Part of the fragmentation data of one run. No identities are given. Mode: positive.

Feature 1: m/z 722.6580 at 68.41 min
abundant (> 20 %): 184.0146,425.5094,561.5907,705.4139
less abundant (5–20 %): 185.1155,186.0358,364.3192,451.5327,463.5260,596.4919,662.5952,679.7505,703.9509,706.4961

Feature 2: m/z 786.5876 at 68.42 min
abundant (> 20 %): 184.0479,489.2517,490.1836,502.6939,504.5576,744.6494,768.9978
less abundant (5–20 %): 265.2838,337.3378,420.3614,488.2658,526.4774,652.5466,769.8776

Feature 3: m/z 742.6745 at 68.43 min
abundant (> 20 %): 184.0709,496.4371,497.4403,683.4891
less abundant (5–20 %): 146.9798,467.4044,468.4075,469.4095,495.4333,524.4680,525.4713,537.5187,553.5019
low abundance (≤ 5 %): 95.0845

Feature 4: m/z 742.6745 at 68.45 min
abundant (> 20 %): 467.4312,468.4488,469.4302,495.5142,496.4611,497.4575,524.4731,525.5125,553.5221,683.5328
less abundant (5–20 %): 184.0287,523.5021,552.5322,601.5375

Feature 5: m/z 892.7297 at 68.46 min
abundant (> 20 %): 184.0709,547.4646
less abundant (5–20 %): 93.0689,95.0845,109.0999,119.0841,121.0997,123.1154,131.0840,133.0995,135.1152,146.9799,283.2595,647.4937

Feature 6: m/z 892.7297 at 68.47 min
abundant (> 20 %): 833.5798
less abundant (5–20 %): 610.6312,647.6870,687.7710,709.5537,834.5089,849.6360,861.2183
low abundance (≤ 5 %): 283.2946,440.5159,535.6365,564.6556,629.3403,873.8793

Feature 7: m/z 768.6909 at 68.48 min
abundant (> 20 %): 468.5013,469.4671,494.5236,495.4895,496.4837,497.5510,522.5275,523.5206,550.6053,551.5388,578.5653,579.6427,709.5669,751.7711

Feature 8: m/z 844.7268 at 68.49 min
abundant (> 20 %): 184.1386,562.5719,587.5387,588.6714,601.7095,602.6831,633.4281,720.6864,801.9225,826.9475
less abundant (5–20 %): 495.5422,520.6086,565.1458,788.7574

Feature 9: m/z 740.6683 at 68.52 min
abundant (> 20 %): 467.4842,495.4860,523.5468,551.5566
low abundance (≤ 5 %): 439.4616

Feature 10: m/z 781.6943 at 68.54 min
abundant (> 20 %): 499.2728,537.9140,542.3029,599.8214,624.6544,635.7214,657.0631,657.7307,667.6244,721.5487,722.5958,723.6301,763.8361,766.2081

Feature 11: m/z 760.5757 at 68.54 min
abundant (> 20 %): 184.0601,741.8623
less abundant (5–20 %): 353.0607,367.1164,495.3871,505.0350,510.0787,517.5662,531.6310,537.3352,545.5281,621.6249,626.5439,742.9612

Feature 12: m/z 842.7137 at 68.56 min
abundant (> 20 %): 184.0670,462.3177,586.7147,588.5453,602.9213,674.5303,719.7065,785.0692,824.9086,825.9299
less abundant (5–20 %): 265.2064,556.1790,601.5403,811.1923

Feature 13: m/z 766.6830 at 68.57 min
abundant (> 20 %): 95.0845,467.4034,493.4190,495.4343,521.4494,549.4807,577.5114
less abundant (5–20 %): 97.1001,109.0999,123.1154,137.1308,155.1411,239.2337,265.2491

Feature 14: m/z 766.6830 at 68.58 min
abundant (> 20 %): 467.4664,493.4788,495.4750,521.5080,549.5184,577.5570
less abundant (5–20 %): 749.7024
low abundance (≤ 5 %): 439.4120,523.5175,605.5445

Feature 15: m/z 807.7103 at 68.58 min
abundant (> 20 %): 184.0712,185.0746,186.0757
less abundant (5–20 %): 149.1492,316.9786,519.1157,540.7527,577.5077,608.9808,614.1342,718.2660,743.2542,755.5884

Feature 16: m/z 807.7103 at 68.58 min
abundant (> 20 %): 184.0190,807.7095
less abundant (5–20 %): 372.3853,462.2335,551.4296,611.7301,617.3981,624.6200,627.8500,771.8673,789.9990
low abundance (≤ 5 %): 450.0229,580.2612,599.8131

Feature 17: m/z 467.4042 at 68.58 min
abundant (> 20 %): 95.0845,109.1000,123.1154,137.1308,155.1411,467.4031
less abundant (5–20 %): 97.1001,111.1157,183.1718,239.2337
low abundance (≤ 5 %): 151.1463,165.1619,211.2030,221.2238

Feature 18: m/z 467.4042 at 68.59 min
abundant (> 20 %): 137.0523,155.1351,183.2094,211.1707,239.1671
less abundant (5–20 %): 97.0520,109.0899,123.1353,125.1238,127.1480,165.1684,221.2271
low abundance (≤ 5 %): 240.1566,267.3289

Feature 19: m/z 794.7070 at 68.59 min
abundant (> 20 %): 184.0711,494.4219,495.4262
less abundant (5–20 %): 95.0846,109.1002,135.1153,146.9799,493.4198,521.4478,522.4531,523.4570,577.5044,604.5301,605.5341

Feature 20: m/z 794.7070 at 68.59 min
abundant (> 20 %): 493.5159,494.4825,495.4576,522.4956,523.5103,576.5266,577.5553,604.5918,605.5935,777.7413
less abundant (5–20 %): 521.5211,548.5153,549.5392,735.5903

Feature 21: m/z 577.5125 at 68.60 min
abundant (> 20 %): 95.0845,97.1001,109.0999,121.0997,123.1154,135.1151
less abundant (5–20 %): 93.0689,107.0843,111.1156,137.1307,149.1306,247.2388,265.2492,577.5099

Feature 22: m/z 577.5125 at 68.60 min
abundant (> 20 %): 239.2330,265.2324,313.2808,321.2982
less abundant (5–20 %): 123.1660,135.0791,149.1356,151.1897,164.9603,247.3071,266.2225,503.5644
low abundance (≤ 5 %): 163.1397,237.2108

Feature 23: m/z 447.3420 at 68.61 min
abundant (> 20 %): 99.0554,123.0835,224.9232,267.7963,293.2925,335.3878,363.3137,377.4279,395.4482,420.2287,429.3289,430.8281,432.2172
less abundant (5–20 %): 387.3883

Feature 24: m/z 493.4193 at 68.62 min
abundant (> 20 %): 95.0845,109.1000,121.0997,135.1152,155.1411,493.4189
less abundant (5–20 %): 97.1001,107.0842,111.1156,123.1154,137.1308,149.1306,247.2386,265.2493

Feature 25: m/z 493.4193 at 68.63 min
abundant (> 20 %): 155.0402,237.2132,265.2144,321.2357
less abundant (5–20 %): 109.0557,121.0653,135.0599,149.0646,183.1593,219.1021,229.1780,247.1993,293.2570,419.4814

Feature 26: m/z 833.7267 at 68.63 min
abundant (> 20 %): 184.0709,185.0745,186.0751
less abundant (5–20 %): 187.0788
low abundance (≤ 5 %): 124.9988,747.4855

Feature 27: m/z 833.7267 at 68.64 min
abundant (> 20 %): 183.9824,185.0731,186.0470,474.3639,578.4816,649.5457,662.6953,747.5629,775.5426,776.5775,791.7107,816.6631,817.6031
less abundant (5–20 %): 661.6013

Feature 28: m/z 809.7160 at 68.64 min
abundant (> 20 %): 146.9793,184.0707
less abundant (5–20 %): 168.8698,180.0389,185.0734,250.7608,493.3716,496.4104,555.4310,604.5253,612.1082,626.5059,753.9680,794.6814

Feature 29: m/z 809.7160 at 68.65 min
abundant (> 20 %): 555.4849,629.7780,711.7051,749.5663,750.6774,751.6935,791.8055
less abundant (5–20 %): 184.0200,525.4963,529.5150,535.6963,541.5588,627.0992,766.8214

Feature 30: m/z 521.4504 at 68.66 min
abundant (> 20 %): 95.0846,97.1002,109.1001,121.0999,123.1155,135.1154
less abundant (5–20 %): 93.0689,107.0844,111.0794,111.1158,137.1309,149.1306
low abundance (≤ 5 %): 183.1724,219.2086

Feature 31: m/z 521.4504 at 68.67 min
abundant (> 20 %): 135.0981,183.1427,211.1672,219.2240,237.1946,247.2574,265.2237,285.3168,293.2776,313.2253,321.3486,447.5307
less abundant (5–20 %): 121.1252,257.2337

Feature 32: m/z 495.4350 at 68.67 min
abundant (> 20 %): 95.0845,109.1000,439.1977,495.4331
less abundant (5–20 %): 96.0879,97.1001,111.1157,123.1154,137.1308,155.1411,183.1720,211.2030,239.2340,383.1363

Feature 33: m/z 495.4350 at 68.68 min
abundant (> 20 %): 155.1253,183.1181,239.1898,267.2319,439.2178
less abundant (5–20 %): 123.1026,156.1455,165.1946,211.1996,249.2904,266.2957,383.2014,440.2311
low abundance (≤ 5 %): 151.1313

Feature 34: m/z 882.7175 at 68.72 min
abundant (> 20 %): 184.1043,600.6470,700.1154,822.8082,823.8499,864.8311
less abundant (5–20 %): 599.6572,627.8821,629.5419,678.2032,683.4930,789.7715,836.1763,838.6913

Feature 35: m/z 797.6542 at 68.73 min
abundant (> 20 %): 515.4971,543.5151,569.5039,597.5378,625.5977
less abundant (5–20 %): 487.4284,493.4812,517.5767,541.4850,571.6229,603.5945,653.5970,738.6432
low abundance (≤ 5 %): 575.6201

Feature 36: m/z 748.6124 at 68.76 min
abundant (> 20 %): 184.0913,603.6052
less abundant (5–20 %): 185.1141,461.4368,463.3553,468.7483,490.3706,491.3875,533.4896,602.6716,625.6881,688.9316,705.8516,729.9110

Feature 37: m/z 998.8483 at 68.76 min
abundant (> 20 %): 184.0706,313.2699
less abundant (5–20 %): 96.8676,265.2468,330.9514,346.4228,390.0283,464.7444,537.5162,605.5532,635.4497,777.0244,801.4895
low abundance (≤ 5 %): 600.2651

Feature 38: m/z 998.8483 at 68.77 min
abundant (> 20 %): 313.2460,537.6262,555.5051,981.1641
less abundant (5–20 %): 427.4113,563.5587,581.4324,716.3395,739.6577,938.4060,939.0273,952.9639,963.9404,980.3669

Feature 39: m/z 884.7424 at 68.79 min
abundant (> 20 %): 184.0568,184.8673,425.8329,565.5413,602.6703,603.6840,605.4615,628.4883,629.6907,685.4070,824.6006,841.7478,866.2401,867.0691

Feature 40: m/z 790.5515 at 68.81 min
abundant (> 20 %): 215.1379,340.3554,505.7336,523.6415,524.5781,536.5387,549.3727,550.5551,562.5273,605.4633,731.5182,732.7689,771.7650,772.8169

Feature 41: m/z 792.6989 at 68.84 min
abundant (> 20 %): 493.4792,495.4926,519.4742,521.4833,547.5760,549.5295,575.5278,603.5782,775.7332
less abundant (5–20 %): 465.4578,467.4551,491.4483,523.6166,631.6305

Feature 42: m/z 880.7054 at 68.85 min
abundant (> 20 %): 183.9875,820.6146,821.6487
less abundant (5–20 %): 697.6543
low abundance (≤ 5 %): 594.4271,696.8397,739.7177,822.6492,837.5945,862.7493

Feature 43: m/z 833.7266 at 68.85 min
abundant (> 20 %): 184.0709,185.0744
less abundant (5–20 %): 124.9982,186.0752

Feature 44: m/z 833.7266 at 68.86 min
abundant (> 20 %): 184.0830,185.0266
less abundant (5–20 %): 186.0437,467.1954,523.6043,547.6072,559.4077,581.4133,692.7064,707.6903,716.5621,775.7384,816.8074
low abundance (≤ 5 %): 590.5142

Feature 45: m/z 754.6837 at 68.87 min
abundant (> 20 %): 95.0846,109.1000,467.4035,481.4193,495.4345,509.4502,523.4656,537.4806
less abundant (5–20 %): 97.1002,123.1155,137.1308,211.2030,239.2339,565.5126

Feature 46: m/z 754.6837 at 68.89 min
abundant (> 20 %): 467.4488,481.4313,495.4694,509.4656,523.5040,537.5105,565.6533
less abundant (5–20 %): 453.4581,551.6078
low abundance (≤ 5 %): 482.0320,695.4642,696.5559,735.9001,736.7594

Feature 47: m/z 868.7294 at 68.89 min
abundant (> 20 %): 184.0824,547.5996,549.5483,587.8638,597.4637,612.5155,626.5181,775.9843,809.8259,810.6406,812.8815,851.9103,859.4595
less abundant (5–20 %): 723.8240

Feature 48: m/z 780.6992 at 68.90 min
abundant (> 20 %): 95.0844,97.1001,109.0998,123.1147,146.9798,184.0709,481.4190,493.4215,507.4341,509.4495,521.4492,535.4654,549.4796,563.4944

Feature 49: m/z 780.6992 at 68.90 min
abundant (> 20 %): 481.5047,493.5301,507.4710,509.4496,521.4893,535.4902,549.5974,563.5131,591.6411,763.7474
less abundant (5–20 %): 537.5747,577.6169,721.5841,762.6333

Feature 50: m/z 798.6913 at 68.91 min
abundant (> 20 %): 184.1268,453.5157,454.5417,517.5728,542.5974,543.4917,545.5641,546.6300,547.4877,571.3773,599.5760,740.6936,781.9016,782.7759

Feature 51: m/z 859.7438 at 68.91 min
abundant (> 20 %): 184.0709,185.0744
less abundant (5–20 %): 124.9983,186.0750
low abundance (≤ 5 %): 187.0789

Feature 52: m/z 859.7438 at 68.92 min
abundant (> 20 %): 184.0416,719.7705,842.6597,843.7301
less abundant (5–20 %): 185.1418,186.0246,504.4818,563.6284,575.5907,589.6219,603.5701,604.5444,675.7207,718.8395

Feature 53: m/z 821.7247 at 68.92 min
abundant (> 20 %): 95.0844,109.1000,184.0708,521.4438,522.4500,523.4564,524.4591,548.4670,549.4713,550.4780,576.4941
less abundant (5–20 %): 123.1154,575.4892,604.5204

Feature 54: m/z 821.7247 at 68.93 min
abundant (> 20 %): 521.4487,522.4781,523.4935,524.4722,548.4818,549.4812,550.4836,575.5314,576.5773,603.6790,604.5481,786.7137,804.7377
less abundant (5–20 %): 520.5131

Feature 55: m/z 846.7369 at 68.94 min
abundant (> 20 %): 184.0708
less abundant (5–20 %): 95.0844,109.0999,547.4617,548.4680,549.4719,574.4835,575.4878,601.5042
low abundance (≤ 5 %): 121.0996,123.1154,135.1151,185.0741,600.4988

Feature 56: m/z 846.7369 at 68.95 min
abundant (> 20 %): 547.5436,548.5732,549.5835,575.4865,829.7297,846.7246
less abundant (5–20 %): 563.7340,564.6108,573.5242,574.7074,590.6122,594.3252,601.6476,787.7107

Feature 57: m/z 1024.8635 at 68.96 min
abundant (> 20 %): 339.2637,563.6036,581.5970,1006.0673,1007.0513
less abundant (5–20 %): 313.2839,388.0784,427.2697,577.5369,630.4072,765.7256,878.7991,964.6580,989.9385

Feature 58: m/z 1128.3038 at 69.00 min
abundant (> 20 %): 392.2691,429.1628,506.2058,702.5914,830.4736,871.7839,941.2003,986.3612,1068.8010,1070.0017,1074.3607,1093.4446,1097.0728,1110.6213

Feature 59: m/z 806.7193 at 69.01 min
abundant (> 20 %): 184.0708,185.0744
less abundant (5–20 %): 186.0751,507.4332,521.4494,535.4648
low abundance (≤ 5 %): 95.0844,109.0998,121.0995,509.4483,547.4638,561.4794,575.4974,589.5096

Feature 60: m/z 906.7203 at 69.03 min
abundant (> 20 %): 184.0736,283.2208,622.8275,623.8051,846.6118,847.6368,848.2659
less abundant (5–20 %): 309.3442,369.1392,596.4625,723.7743,735.7729,888.4761,889.7640

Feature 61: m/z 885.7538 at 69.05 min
abundant (> 20 %): 575.7222,585.6813,586.6875,601.6098,602.6196,603.7524,604.8211,629.4065,633.6658,827.7126,842.4766,843.7101,851.5872,868.9288

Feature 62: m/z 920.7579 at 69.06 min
abundant (> 20 %): 599.5026,601.5677,737.6680,861.6790,903.7614
less abundant (5–20 %): 547.5475,573.5529,575.5172,603.5929,621.6311,623.5867,625.5156,649.5729,885.8563

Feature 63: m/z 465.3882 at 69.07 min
abundant (> 20 %): 95.0844,97.1001,109.0999,111.1153,121.0996,123.1153,127.1102,135.1151,149.1308,265.2500,465.3871
less abundant (5–20 %): 93.0687,107.0843,137.1310

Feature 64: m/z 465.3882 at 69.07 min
abundant (> 20 %): 265.2227
less abundant (5–20 %): 109.0708,121.1156,127.0554,155.0755,201.1216,229.1136,247.2650,321.2568,391.6519,423.3373,447.3946,458.6949
low abundance (≤ 5 %): 353.0677

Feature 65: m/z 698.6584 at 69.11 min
abundant (> 20 %): 311.3504,425.4000,680.7084,681.6910
less abundant (5–20 %): 312.3227,598.7434,600.4099,625.6361,638.6536,639.5881,655.5529,667.2078,679.9341,682.6860

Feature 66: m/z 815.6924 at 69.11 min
abundant (> 20 %): 547.4764,573.5208,797.9037,799.7521
less abundant (5–20 %): 184.0717,479.6879,505.5976,533.3851,561.3645,600.9000,601.6326,757.7426,761.7294,789.7111

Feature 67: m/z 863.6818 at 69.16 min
abundant (> 20 %): 197.0150,667.6892,679.7057,781.7360,831.6237
less abundant (5–20 %): 261.2047,283.3119,653.6370,713.5933,739.8761,753.6787,765.6443,807.7722,832.5470

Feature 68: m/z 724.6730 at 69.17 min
abundant (> 20 %): 364.3820,365.3602,436.5302,441.4377,525.4070,555.4438,627.7646,665.5763,666.6080,681.5985,682.4065,689.3126,706.8081,707.6532

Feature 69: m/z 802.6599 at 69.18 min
abundant (> 20 %): 184.0479,545.5422,546.6171,574.5417,784.8483
less abundant (5–20 %): 261.1794,318.2025,471.5720,500.5577,518.4880,523.6351,524.5265,690.8141,773.7543

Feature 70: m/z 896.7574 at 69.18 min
abundant (> 20 %): 93.0688,95.0845,107.0843,109.0999,119.0841,121.0997,123.1154,133.0996,135.1151,184.0708,263.2335,599.4948
less abundant (5–20 %): 147.1149,161.1304

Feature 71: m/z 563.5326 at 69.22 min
abundant (> 20 %): 165.1258,233.2043,237.1819,251.1920,265.2017,281.2257,289.2477,307.1833,308.7425,313.3306,327.2459,545.2471
less abundant (5–20 %): 223.1579,239.2253

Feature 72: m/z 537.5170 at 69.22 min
abundant (> 20 %): 95.0846,97.1002,109.0998,123.1155,239.2335,282.2750,537.5201
less abundant (5–20 %): 99.1157,137.1309,197.0779,257.2444,281.2937,297.2746,299.3011

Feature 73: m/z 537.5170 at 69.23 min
abundant (> 20 %): 137.1260,141.1139,153.1323,217.2053,221.2570,263.2782,297.1964,301.3709,387.1964,463.5372,519.7278
less abundant (5–20 %): 215.0568,291.3106,520.9625

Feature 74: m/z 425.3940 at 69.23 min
abundant (> 20 %): 169.1341,185.1129,225.2033,263.3029,281.2891,425.3966
less abundant (5–20 %): 85.1200,99.0997,123.1105,127.1600,141.0515,209.9411,382.4463,407.2481

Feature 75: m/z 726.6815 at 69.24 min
abundant (> 20 %): 95.0840,197.0782,337.2702,363.2842,364.2553
less abundant (5–20 %): 109.1002,123.1155,184.0696,211.0102,284.3136,323.9387,362.2748,527.5823,667.4747

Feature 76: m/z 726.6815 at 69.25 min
abundant (> 20 %): 197.2084,364.2904,390.2997,656.5746,667.6000,683.7401,691.8667,707.8557,708.7109,709.5869
less abundant (5–20 %): 198.0968,284.1681,363.3792,628.7584

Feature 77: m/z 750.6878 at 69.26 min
abundant (> 20 %): 184.0709,185.0744
less abundant (5–20 %): 186.0755,361.2708,387.2851
low abundance (≤ 5 %): 109.1000,121.0998,124.9988,147.1159,364.2503,390.2715,400.9911

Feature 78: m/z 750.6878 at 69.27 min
abundant (> 20 %): 183.9879,364.3274,390.2596,451.4127,453.4563,561.6375,589.5625,732.5205,733.7378
less abundant (5–20 %): 361.3713,387.3938,465.5090,477.3816,609.5547

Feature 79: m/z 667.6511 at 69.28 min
abundant (> 20 %): 283.2538,311.2879,312.3090,381.2229,449.5060,489.4356,517.5583,543.5256,557.5210,571.5825,585.5980,611.5314,649.7062,650.5350

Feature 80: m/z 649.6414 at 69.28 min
abundant (> 20 %): 95.0845,97.1002,99.1157,109.1000,123.1156,239.2340,297.2754,649.6401
less abundant (5–20 %): 111.1155,113.1313,127.1465,137.1310,155.1782,257.2441

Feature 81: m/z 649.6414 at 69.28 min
abundant (> 20 %): 141.1705,155.1335,169.2100,179.1339,197.1285,211.2709,225.2489,239.2326,253.2475,281.2950,297.3174,337.4007,375.3781,631.6566

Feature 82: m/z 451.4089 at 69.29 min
abundant (> 20 %): 97.1002,111.1157,451.4090
less abundant (5–20 %): 95.0846,109.1001,123.1154,125.1310,127.1103
low abundance (≤ 5 %): 93.0692,107.0842,121.0998,135.1154,145.1205,185.1509

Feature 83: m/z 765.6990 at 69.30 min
abundant (> 20 %): 345.2271,536.6264,550.5070,619.7158,620.6702,627.7792,641.6365,642.6387,707.5522,723.2754,729.7144,749.5460
less abundant (5–20 %): 523.4957,719.6230

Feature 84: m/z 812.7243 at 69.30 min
abundant (> 20 %): 184.0709,207.9953
less abundant (5–20 %): 605.5446
low abundance (≤ 5 %): 120.9647,124.9983,627.5253

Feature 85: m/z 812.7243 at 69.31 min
abundant (> 20 %): 184.0742,207.9034,474.4357,544.5306,556.4832,557.5085,558.4803,570.5438,584.6014,586.6427,605.6135,753.7483,794.9695,795.7910

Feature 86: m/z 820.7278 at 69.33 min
abundant (> 20 %): 521.4947,523.5765,547.5624,549.5323,550.5234,551.6243,575.5548,603.6838,803.7805
less abundant (5–20 %): 548.6349,577.6367,674.7697,696.6260,761.6492

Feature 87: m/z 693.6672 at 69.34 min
abundant (> 20 %): 184.0709
less abundant (5–20 %): 95.0845,97.1000,109.0998,111.1154,123.1155,185.0745,239.2329,313.2701,339.2869,693.6691
low abundance (≤ 5 %): 121.0986,125.1303,265.2491

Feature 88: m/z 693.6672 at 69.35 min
abundant (> 20 %): 675.6742
less abundant (5–20 %): 184.0291,313.2802,339.2777
low abundance (≤ 5 %): 239.2426,341.2943,423.5012,451.3739,676.6639

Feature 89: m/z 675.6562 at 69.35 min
abundant (> 20 %): 95.0844,97.1000,109.0999,111.1155,135.1151,265.2486,675.6489
less abundant (5–20 %): 99.1159,113.1310,121.0994,123.1152,125.1310,247.2387,323.2894

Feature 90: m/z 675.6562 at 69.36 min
abundant (> 20 %): 169.0671,225.2199,323.3565,337.3583,373.3657,375.4427,393.3889,401.3435,419.3962,657.7290
less abundant (5–20 %): 253.2437,281.2646,391.3709,593.7294

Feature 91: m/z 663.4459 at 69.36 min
abundant (> 20 %): 439.1976,495.2598
less abundant (5–20 %): 383.1363,551.3212

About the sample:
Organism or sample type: Homo sapiens
Mass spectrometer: LTQ Orbitrap Velos
Treatment: pandemic H1N1 influenza virus (Cal04)
Material: cultured lung cells, lipid extract
Time: 24 h
Method: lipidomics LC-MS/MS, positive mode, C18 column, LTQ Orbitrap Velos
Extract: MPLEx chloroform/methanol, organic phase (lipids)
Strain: Calu-3
Title: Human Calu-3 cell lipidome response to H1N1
